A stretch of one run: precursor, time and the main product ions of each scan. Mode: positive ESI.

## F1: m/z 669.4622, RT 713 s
(226.956,42)  (391.235,16)  (395.253,17)
(410.269,15)  (424.274,17)  (475.306,17)
(482.316,20)  (504.837,15)  (526.847,18)
(548.352,22)  (555.360,16)  (656.438,17)
(665.956,36)  (666.208,71)  (666.457,94)
(666.709,60)  (666.948,76)  (667.107,15)
(667.203,100)  (667.450,82)  (667.698,40)
(667.783,16)

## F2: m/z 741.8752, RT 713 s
(117.097,36)  (175.137,39)  (380.249,51)
(389.253,53)  (409.269,79)  (438.291,100)
(438.791,36)  (447.295,75)  (467.312,87)
(467.811,43)  (496.333,78)  (496.833,42)
(505.336,50)  (525.353,72)  (525.852,39)
(554.374,41)  (563.376,54)  (621.420,49)
(679.461,56)  (737.503,69)  (740.175,40)
(740.243,39)

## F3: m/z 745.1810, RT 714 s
(117.097,4)  (380.249,5)  (389.253,5)
(409.269,7)  (409.771,3)  (438.291,9)
(438.793,4)  (447.293,6)  (467.312,9)
(467.812,4)  (496.333,7)  (496.835,4)
(505.336,4)  (525.354,6)  (525.855,3)
(554.374,5)  (563.377,4)  (583.394,3)
(621.418,5)  (679.462,6)  (737.502,6)
(745.181,100)

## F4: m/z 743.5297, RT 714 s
(117.097,52)  (175.138,41)  (380.248,52)
(389.255,53)  (409.270,77)  (438.291,93)
(438.793,43)  (447.295,69)  (467.311,100)
(467.815,46)  (496.332,89)  (496.833,39)
(505.336,67)  (525.352,66)  (525.853,38)
(554.374,46)  (563.377,64)  (583.394,42)
(621.421,51)  (679.461,63)  (737.503,77)
(740.504,65)

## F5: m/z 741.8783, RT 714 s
(117.097,43)  (175.137,37)  (380.247,61)
(389.253,47)  (409.269,84)  (438.291,100)
(438.792,41)  (447.294,62)  (467.311,96)
(467.812,45)  (496.333,84)  (496.834,44)
(505.336,55)  (525.353,72)  (525.854,36)
(554.374,55)  (563.376,44)  (583.396,39)
(621.418,49)  (679.462,58)  (737.503,79)
(740.245,38)

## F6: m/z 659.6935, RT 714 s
(395.258,4)  (417.268,4)  (446.293,4)
(453.301,4)  (468.306,4)  (475.305,4)
(497.321,6)  (511.340,5)  (525.356,4)
(533.347,4)  (562.368,3)  (591.397,3)
(620.921,4)  (621.415,4)  (645.191,3)
(656.189,27)  (656.446,26)  (656.693,19)
(656.945,11)  (657.449,3)  (658.118,3)
(659.694,100)

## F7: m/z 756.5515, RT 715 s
(117.096,79)  (175.139,54)  (402.260,69)
(409.269,69)  (431.281,78)  (433.279,53)
(438.291,92)  (447.293,71)  (460.304,76)
(467.311,100)  (489.326,83)  (491.320,55)
(496.332,63)  (505.337,54)  (518.345,68)
(525.352,70)  (547.366,60)  (554.373,52)
(563.375,50)  (665.445,51)  (723.487,58)
(737.501,64)

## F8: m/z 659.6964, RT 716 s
(117.098,4)  (366.232,4)  (417.266,4)
(460.304,4)  (475.308,4)  (496.332,4)
(504.323,4)  (511.334,6)  (526.845,4)
(540.358,4)  (562.376,5)  (569.381,4)
(598.403,6)  (620.411,4)  (621.422,4)
(655.941,8)  (656.192,26)  (656.446,17)
(656.695,13)  (656.944,9)  (657.429,4)
(659.696,100)

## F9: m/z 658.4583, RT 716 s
(226.957,12)  (380.256,11)  (405.246,15)
(410.259,13)  (417.268,16)  (419.260,10)
(438.288,12)  (468.304,11)  (482.817,13)
(483.313,10)  (504.333,12)  (511.339,11)
(526.344,14)  (540.357,12)  (591.394,10)
(620.405,11)  (655.439,11)  (655.939,86)
(656.194,100)  (656.441,76)  (656.704,28)
(656.942,22)

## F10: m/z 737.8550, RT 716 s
(99.087,31)  (117.097,73)  (157.127,39)
(175.138,54)  (186.130,47)  (233.181,36)
(313.203,31)  (380.251,54)  (389.254,62)
(409.272,78)  (438.292,100)  (438.794,34)
(447.296,95)  (467.311,97)  (496.334,64)
(505.338,76)  (525.353,57)  (554.376,51)
(563.378,54)  (583.398,34)  (621.422,71)
(679.465,60)

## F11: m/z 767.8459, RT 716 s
(175.136,2)  (186.131,2)  (226.956,6)
(419.266,2)  (482.313,2)  (496.338,3)
(554.380,2)  (737.510,2)  (744.766,2)
(744.849,86)  (745.182,100)  (745.517,62)
(745.852,31)  (746.185,15)  (746.516,5)
(746.861,2)  (763.857,3)  (764.188,10)
(764.525,12)  (764.853,5)  (765.194,4)
(765.519,5)

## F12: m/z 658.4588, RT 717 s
(87.049,18)  (157.127,14)  (226.955,18)
(395.256,19)  (402.272,14)  (417.258,17)
(419.263,15)  (424.277,17)  (432.281,14)
(446.289,24)  (475.315,19)  (505.337,21)
(511.337,17)  (525.357,15)  (533.352,18)
(540.354,21)  (655.430,20)  (655.943,100)
(656.189,93)  (656.442,72)  (656.700,37)
(656.947,17)

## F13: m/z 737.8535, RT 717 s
(117.097,74)  (157.125,31)  (175.137,67)
(186.129,40)  (233.179,34)  (313.201,31)
(380.249,58)  (389.254,60)  (409.271,84)
(438.291,95)  (438.794,37)  (447.295,74)
(467.312,100)  (467.812,37)  (496.333,83)
(496.834,32)  (505.337,75)  (525.354,66)
(554.375,45)  (563.378,76)  (621.420,75)
(679.461,76)

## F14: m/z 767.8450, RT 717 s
(99.088,2)  (117.098,2)  (158.970,2)
(226.957,7)  (362.932,2)  (447.299,2)
(460.308,2)  (511.337,2)  (729.239,3)
(744.846,84)  (745.181,100)  (745.516,75)
(745.850,38)  (746.181,15)  (746.517,4)
(751.753,2)  (763.850,3)  (764.185,10)
(764.518,10)  (764.851,8)  (765.191,4)
(765.511,3)

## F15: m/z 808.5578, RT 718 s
(99.087,3)  (117.099,4)  (388.247,3)
(409.269,3)  (417.264,3)  (446.285,4)
(447.298,3)  (467.309,4)  (475.810,4)
(504.327,4)  (505.341,3)  (533.352,3)
(562.370,4)  (679.462,4)  (737.503,3)
(744.852,4)  (745.178,4)  (745.514,3)
(759.519,3)  (759.856,5)  (760.197,4)
(808.557,100)

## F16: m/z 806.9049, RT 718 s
(117.097,92)  (157.126,44)  (175.138,74)
(215.150,45)  (388.246,42)  (417.267,45)
(438.287,47)  (447.293,43)  (467.317,51)
(475.308,48)  (504.328,44)  (521.331,42)
(525.353,61)  (533.356,43)  (562.374,47)
(563.376,45)  (621.422,47)  (744.848,48)
(759.515,53)  (759.852,100)  (760.191,78)
(803.886,42)

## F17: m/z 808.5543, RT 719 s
(99.086,3)  (117.096,3)  (175.138,3)
(388.247,3)  (389.257,3)  (438.289,3)
(446.289,3)  (467.314,3)  (475.307,5)
(496.339,3)  (504.325,4)  (525.356,3)
(533.855,3)  (562.370,3)  (744.852,3)
(745.176,4)  (745.511,3)  (759.520,4)
(759.850,4)  (760.191,3)  (795.548,4)
(808.553,100)

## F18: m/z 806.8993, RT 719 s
(99.086,64)  (117.097,100)  (233.179,56)
(389.254,65)  (409.270,59)  (417.265,57)
(438.291,69)  (446.287,55)  (447.295,67)
(467.308,58)  (475.310,84)  (496.330,61)
(505.338,69)  (533.343,60)  (562.369,59)
(563.382,68)  (679.455,85)  (737.505,65)
(759.520,60)  (759.858,77)  (760.189,64)
(795.545,74)

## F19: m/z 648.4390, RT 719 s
(117.095,7)  (226.955,7)  (373.233,5)
(417.266,7)  (431.285,5)  (438.298,5)
(446.282,5)  (447.295,5)  (453.301,6)
(475.303,5)  (482.317,6)  (511.334,5)
(547.367,6)  (569.378,7)  (644.934,22)
(645.181,39)  (645.440,42)  (645.686,19)
(645.937,15)  (646.433,25)  (646.930,15)
(648.436,100)

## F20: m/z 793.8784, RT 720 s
(87.051,3)  (99.088,4)  (117.097,4)
(175.137,3)  (380.250,4)  (395.258,4)
(424.275,4)  (438.293,5)  (447.295,4)
(467.311,5)  (482.319,7)  (496.333,4)
(540.354,3)  (540.863,4)  (569.385,3)
(737.498,3)  (744.845,20)  (745.183,20)
(745.516,13)  (745.853,8)  (774.529,4)
(793.878,100)

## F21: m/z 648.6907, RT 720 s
(87.052,5)  (117.099,4)  (158.971,3)
(424.278,7)  (432.273,4)  (438.294,3)
(446.288,4)  (447.296,4)  (453.296,4)
(511.337,4)  (533.351,4)  (540.365,4)
(555.362,3)  (569.378,4)  (645.189,16)
(645.432,15)  (645.682,8)  (645.954,4)
(646.177,3)  (646.432,10)  (646.936,5)
(648.690,100)

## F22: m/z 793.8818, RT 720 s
(117.098,4)  (157.128,4)  (419.266,4)
(424.275,5)  (438.292,8)  (453.298,6)
(467.314,5)  (482.319,5)  (482.816,3)
(496.332,5)  (505.341,4)  (525.350,4)
(540.363,4)  (554.376,4)  (569.381,4)
(679.460,3)  (737.506,4)  (744.850,17)
(745.187,25)  (745.519,13)  (745.850,5)
(793.882,100)

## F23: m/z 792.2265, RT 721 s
(117.097,34)  (175.139,23)  (233.180,19)
(409.268,28)  (424.275,32)  (438.291,20)
(453.295,24)  (467.312,21)  (477.308,16)
(482.318,19)  (496.334,20)  (511.339,19)
(525.351,18)  (569.377,16)  (709.469,16)
(744.844,74)  (745.185,100)  (745.515,63)
(745.846,30)  (767.515,17)  (789.205,18)
(789.544,22)

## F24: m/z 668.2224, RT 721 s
(117.098,45)  (158.971,56)  (226.958,71)
(409.274,48)  (438.294,56)  (438.794,41)
(447.292,52)  (467.310,35)  (482.320,38)
(489.317,37)  (496.335,43)  (505.331,50)
(525.351,59)  (554.378,38)  (563.374,35)
(583.900,40)  (612.917,47)  (621.419,37)
(665.957,67)  (666.208,100)  (666.457,91)
(666.709,83)

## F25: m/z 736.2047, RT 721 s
(117.097,94)  (175.138,71)  (186.130,57)
(226.958,34)  (233.178,44)  (380.248,46)
(389.254,68)  (409.272,73)  (409.775,39)
(438.292,82)  (447.295,78)  (467.313,100)
(467.810,37)  (496.333,72)  (505.337,61)
(525.357,46)  (525.856,39)  (563.375,54)
(583.391,43)  (621.425,47)  (679.464,53)
(718.486,40)

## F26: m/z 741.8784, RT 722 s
(117.097,44)  (186.130,32)  (380.251,54)
(389.254,59)  (409.270,76)  (438.291,100)
(438.793,39)  (447.295,66)  (467.313,87)
(467.815,41)  (496.333,83)  (496.835,42)
(505.337,57)  (525.354,69)  (525.856,37)
(554.375,56)  (563.379,49)  (583.396,36)
(621.420,52)  (679.463,65)  (737.503,73)
(738.507,35)

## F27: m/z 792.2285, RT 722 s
(99.087,19)  (117.097,27)  (175.139,25)
(380.247,21)  (419.263,21)  (438.292,36)
(453.297,28)  (467.311,36)  (482.318,31)
(496.331,19)  (496.836,20)  (511.336,35)
(554.372,19)  (569.385,22)  (679.463,19)
(709.469,26)  (737.501,20)  (744.852,56)
(745.181,100)  (745.516,71)  (745.848,38)
(789.213,20)

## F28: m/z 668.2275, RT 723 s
(158.970,31)  (226.957,75)  (349.190,28)
(373.241,29)  (380.250,43)  (389.248,30)
(409.269,36)  (438.289,37)  (447.288,60)
(467.308,52)  (496.337,50)  (525.352,36)
(563.374,32)  (583.394,45)  (621.408,51)
(648.436,37)  (648.689,37)  (648.938,33)
(665.956,63)  (666.209,78)  (666.461,100)
(666.706,52)

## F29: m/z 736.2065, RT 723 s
(117.097,95)  (175.138,71)  (186.129,44)
(226.958,50)  (233.179,40)  (380.250,69)
(389.254,67)  (409.271,63)  (409.773,35)
(438.289,100)  (438.792,38)  (447.297,89)
(467.311,98)  (496.335,71)  (496.829,44)
(505.337,80)  (525.353,57)  (554.379,46)
(563.379,55)  (621.422,66)  (679.466,47)
(718.237,41)

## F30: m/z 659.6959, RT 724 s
(117.097,3)  (133.091,3)  (175.138,3)
(380.247,4)  (409.269,3)  (431.282,3)
(438.292,6)  (447.293,3)  (453.298,3)
(467.312,7)  (489.332,3)  (496.336,4)
(505.335,4)  (518.355,3)  (547.366,3)
(569.372,3)  (570.368,3)  (577.385,3)
(583.394,3)  (656.436,3)  (657.425,3)
(659.696,100)

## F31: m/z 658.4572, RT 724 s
(117.096,69)  (175.138,68)  (226.959,71)
(380.249,74)  (424.278,58)  (431.286,92)
(438.291,81)  (447.294,62)  (460.304,68)
(467.312,86)  (482.322,57)  (496.335,86)
(505.341,69)  (512.326,82)  (525.354,100)
(554.376,61)  (583.396,68)  (607.409,69)
(655.934,72)  (656.200,83)  (656.442,82)
(656.927,60)

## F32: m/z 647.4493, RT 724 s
(380.249,42)  (409.271,39)  (410.280,39)
(431.282,50)  (438.286,47)  (453.300,44)
(460.302,42)  (461.298,41)  (467.305,45)
(482.824,54)  (490.317,48)  (496.332,42)
(496.839,40)  (511.339,60)  (525.359,47)
(554.371,65)  (598.402,48)  (637.413,41)
(644.930,74)  (645.187,100)  (645.437,85)
(645.685,72)

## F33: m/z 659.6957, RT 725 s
(117.098,4)  (175.138,3)  (396.243,3)
(409.271,6)  (431.288,4)  (438.287,3)
(453.295,3)  (454.284,2)  (467.309,5)
(468.303,3)  (496.329,3)  (496.829,3)
(525.355,5)  (541.349,3)  (554.369,3)
(563.376,3)  (583.398,3)  (599.400,3)
(612.427,2)  (621.420,3)  (657.429,4)
(659.696,100)

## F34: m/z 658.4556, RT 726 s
(117.099,82)  (226.954,72)  (363.199,58)
(425.264,61)  (431.278,53)  (438.288,70)
(447.292,100)  (467.315,88)  (483.307,55)
(489.322,74)  (496.327,96)  (505.334,67)
(518.340,55)  (525.357,63)  (525.858,73)
(541.344,61)  (554.371,57)  (563.374,56)
(569.380,57)  (583.896,71)  (599.389,63)
(656.430,82)

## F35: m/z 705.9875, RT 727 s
(117.097,37)  (133.091,45)  (175.138,45)
(226.955,88)  (403.249,32)  (475.312,47)
(477.302,29)  (490.316,29)  (496.334,45)
(496.830,32)  (541.359,31)  (599.397,30)
(670.454,32)  (692.461,36)  (692.721,33)
(702.741,32)  (702.971,63)  (703.471,58)
(703.720,100)  (703.973,51)  (704.222,53)
(704.473,51)

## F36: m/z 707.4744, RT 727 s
(99.087,5)  (117.099,5)  (133.092,5)
(175.139,5)  (447.286,5)  (453.297,5)
(475.308,7)  (490.320,5)  (497.321,5)
(504.330,6)  (562.368,6)  (570.373,5)
(584.387,6)  (621.416,5)  (679.455,5)
(703.979,8)  (704.227,5)  (704.466,8)
(704.973,5)  (705.472,11)  (705.805,9)
(707.477,100)

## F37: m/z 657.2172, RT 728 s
(175.137,80)  (226.957,69)  (409.273,91)
(421.242,66)  (438.288,77)  (447.295,69)
(461.301,70)  (467.312,100)  (467.815,68)
(496.333,64)  (504.332,67)  (512.331,75)
(525.357,85)  (525.858,74)  (540.357,62)
(541.351,71)  (554.377,77)  (554.877,74)
(570.368,82)  (583.402,73)  (621.418,62)
(628.421,84)

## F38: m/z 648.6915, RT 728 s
(117.098,3)  (371.247,3)  (380.249,3)
(402.257,4)  (409.267,3)  (431.277,5)
(432.275,3)  (438.291,5)  (438.792,4)
(447.295,3)  (467.311,4)  (490.314,4)
(496.332,6)  (519.335,5)  (525.857,4)
(548.359,3)  (554.378,5)  (583.389,4)
(607.401,3)  (621.424,5)  (646.434,5)
(648.689,100)

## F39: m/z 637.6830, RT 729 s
(90.983,4)  (158.970,5)  (226.957,12)
(438.292,4)  (439.285,4)  (467.308,5)
(467.806,6)  (482.316,4)  (489.829,5)
(496.336,9)  (525.358,4)  (554.378,7)
(555.373,4)  (563.379,5)  (598.406,4)
(634.179,5)  (634.425,7)  (634.695,4)
(634.916,7)  (635.413,9)  (635.904,7)
(637.682,100)

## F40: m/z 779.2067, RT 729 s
(99.087,4)  (117.097,7)  (175.140,5)
(186.129,5)  (380.249,5)  (409.269,5)
(431.288,6)  (438.292,6)  (447.298,5)
(460.305,7)  (467.313,6)  (489.322,7)
(496.332,5)  (496.835,5)  (518.344,5)
(576.392,5)  (679.466,5)  (723.485,5)
(737.506,6)  (759.525,5)  (776.775,5)
(779.205,100)

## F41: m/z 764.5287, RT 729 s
(117.098,6)  (175.139,6)  (233.179,6)
(380.249,10)  (389.255,8)  (409.271,9)
(438.290,14)  (438.793,6)  (447.296,10)
(467.314,10)  (496.332,11)  (525.349,9)
(554.372,6)  (583.394,7)  (621.421,9)
(679.466,7)  (737.505,10)  (744.845,38)
(745.183,41)  (745.516,27)  (745.850,14)
(764.530,100)

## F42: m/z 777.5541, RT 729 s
(117.098,100)  (157.126,52)  (175.139,92)
(233.180,59)  (380.252,74)  (409.268,71)
(431.280,51)  (433.277,57)  (438.295,72)
(447.294,45)  (460.303,86)  (467.313,76)
(489.317,69)  (496.330,71)  (505.340,47)
(518.348,79)  (547.365,60)  (621.422,53)
(679.466,71)  (723.485,55)  (737.501,50)
(774.529,59)

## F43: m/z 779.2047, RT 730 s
(99.087,4)  (117.097,7)  (157.127,5)
(175.138,7)  (233.178,4)  (402.261,5)
(409.270,6)  (431.282,7)  (438.289,6)
(447.294,5)  (460.303,7)  (467.312,7)
(489.327,6)  (496.334,6)  (505.331,4)
(518.345,5)  (605.409,5)  (621.415,4)
(679.457,4)  (723.484,5)  (737.503,5)
(779.203,100)

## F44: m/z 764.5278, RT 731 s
(117.096,7)  (175.138,7)  (186.129,6)
(380.248,6)  (389.252,7)  (409.269,10)
(438.291,11)  (447.296,9)  (467.310,11)
(467.814,7)  (496.332,14)  (505.335,7)
(525.354,9)  (554.372,6)  (563.376,6)
(621.419,6)  (679.459,8)  (737.502,8)
(744.848,20)  (745.179,26)  (745.516,17)
(764.529,100)

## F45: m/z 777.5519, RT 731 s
(117.097,84)  (157.128,54)  (175.138,68)
(186.131,64)  (409.271,51)  (431.282,72)
(433.277,58)  (438.290,76)  (447.293,56)
(460.307,100)  (467.312,60)  (489.323,85)
(491.319,54)  (496.333,60)  (505.338,53)
(518.346,58)  (547.364,59)  (554.373,53)
(621.417,52)  (665.445,52)  (679.459,52)
(737.505,63)

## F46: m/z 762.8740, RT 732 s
(117.097,24)  (175.137,24)  (389.252,21)
(409.269,32)  (438.291,27)  (447.294,29)
(467.311,36)  (496.332,23)  (505.337,27)
(525.350,26)  (554.369,19)  (563.380,22)
(621.418,25)  (679.460,25)  (737.502,30)
(744.844,32)  (745.177,42)  (745.515,21)
(759.521,74)  (759.854,100)  (760.187,66)
(760.523,32)

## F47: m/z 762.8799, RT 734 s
(117.096,24)  (186.130,19)  (380.250,21)
(389.256,33)  (409.272,25)  (438.296,31)
(447.297,25)  (467.313,37)  (496.333,30)
(525.354,24)  (554.371,20)  (583.396,18)
(621.419,23)  (679.466,23)  (737.505,31)
(744.844,56)  (745.181,58)  (745.514,26)
(759.525,57)  (759.854,100)  (760.195,52)
(760.530,34)

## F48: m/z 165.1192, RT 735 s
(66.041,12)  (106.067,5)  (107.067,100)
(124.093,56)  (125.094,9)  (148.094,11)
(163.105,9)

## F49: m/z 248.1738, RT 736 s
(83.069,5)  (107.067,9)  (108.073,2)
(124.093,100)  (125.097,11)  (148.093,34)
(149.097,6)  (165.119,8)  (166.122,2)
(189.119,3)  (190.126,2)

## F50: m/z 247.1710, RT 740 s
(83.069,4)  (124.093,100)  (125.095,11)
(148.093,31)  (165.114,6)  (189.122,5)

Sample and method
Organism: Mus musculus
Mass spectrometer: impact
Extract: 50% methanol
Material: feces
Latitude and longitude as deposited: 32.84 N, 117.26 W
Health: Chagas disease (infected)
Method: LC-MS C18 positive ESI, maXis Impact
Time: day 90 post-infection
Treatment: Trypanosoma cruzi infection (CL+Luc)
Infection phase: post
Repository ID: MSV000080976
